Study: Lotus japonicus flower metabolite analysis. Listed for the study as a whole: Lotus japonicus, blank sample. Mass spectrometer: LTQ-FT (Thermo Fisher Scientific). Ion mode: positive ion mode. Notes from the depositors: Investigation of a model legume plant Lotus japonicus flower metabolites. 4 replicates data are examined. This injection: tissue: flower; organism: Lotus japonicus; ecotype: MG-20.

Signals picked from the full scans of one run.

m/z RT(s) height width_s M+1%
207.159 733 7.0e3 5 -
496.088 734 8.0e3 3 -
496.122 735 3.2e4 2 -
481.099 735 2.9e4 12 -
296.112 735 8.7e3 8 -
340.172 736 3.7e4 12 -
627.177 736 2.4e4 42 -
334.073 736 9.2e3 7 -
312.140 736 6.5e4 11 -
426.209 737 3.2e4 7 -
368.146 737 1.6e4 10 -
338.254 738 1.3e4 11 -
297.118 738 1.1e4 9 -
342.141 739 8.6e3 7 -
221.150 740 6.2e4 2 -
380.301 740 4.0e4 12 -
482.083 741 3.0e4 13 -
465.140 741 5.3e3 3 -
280.139 741 1.8e4 10 -
476.217 741 9.6e3 7 -
221.149 743 4.1e4 2 -
482.109 744 5.1e3 6 -
263.123 744 2.4e4 2 -
466.124 745 9.5e3 9 -
250.210 745 1.1e4 6 -
319.150 745 1.3e4 7 -
263.087 745 5.7e3 6 -
458.223 745 5.1e3 3 -
614.162 746 5.6e3 6 -
496.112 748 4.3e3 3 -
223.463 750 1.7e4 2 -
497.128 751 2.5e4 7 -
351.001 752 1.8e4 21 -
252.217 753 2.9e4 11 -
486.104 754 6.6e3 7 -
321.040 754 4.5e3 3 -
532.188 755 1.7e4 26 -
631.104 755 1.3e4 25 -
392.028 757 1.9e4 25 -
391.285 757 1.6e4 108 -
484.070 757 1.6e4 23 -
402.161 757 1.3e4 11 -
601.130 757 6.1e3 8 -
360.150 757 5.9e3 19 -
506.111 757 5.2e3 16 -
289.090 758 1.3e4 8 -
305.064 758 5.7e3 7 -
213.124 758 6.2e4 2 -
314.109 758 4.0e4 11 -
782.259 758 2.8e4 8 37
312.166 758 1.6e4 9 -
727.138 758 8.3e3 9 -
758.224 758 5.5e3 7 -
610.185 758 4.9e3 16 -
321.040 759 1.4e4 3 -
245.077 759 2.0e4 8 -
293.135 759 1.5e4 9 -
286.104 759 1.0e4 7 -
528.205 759 7.5e3 5 -
410.141 760 3.8e4 10 -
705.230 760 5.7e3 24 -
285.137 761 2.9e4 7 -
215.141 761 2.8e4 2 -
362.148 761 6.6e4 9 13
579.099 761 8.9e3 8 -
486.104 761 6.1e3 9 -
390.180 761 5.2e3 6 -
304.151 761 2.7e4 7 -
349.111 762 1.1e4 9 -
367.104 762 1.0e4 10 -
372.187 762 6.3e3 5 -
319.064 762 6.0e3 17 -
499.039 762 4.6e3 11 -
349.995 763 1.1e4 4 -
316.054 764 2.4e4 2 -
335.028 765 2.4e4 4 -
279.154 766 1.1e4 2 -
314.145 766 4.0e4 9 -
342.176 766 6.5e3 4 -
485.071 766 4.2e3 10 -
784.275 767 8.0e3 6 -
319.100 767 4.9e3 4 -
669.186 767 7.1e3 4 -
233.113 767 7.0e3 4 -
533.192 769 4.1e3 4 -
335.076 770 1.8e4 2 -
328.161 770 1.2e4 3 -
505.049 770 6.4e3 9 -
284.170 770 1.0e4 4 -
221.150 771 2.0e4 2 -
207.159 772 3.8e4 2 -
231.135 772 1.9e4 2 -
271.189 772 1.0e4 2 -
224.186 772 1.6e4 132 -
294.259 772 8.0e3 10 -
453.056 772 7.4e3 7 -
241.154 773 2.5e4 2 -
263.087 773 1.7e4 5 -
221.150 775 2.0e4 3 -
385.129 775 4.1e4 7 -
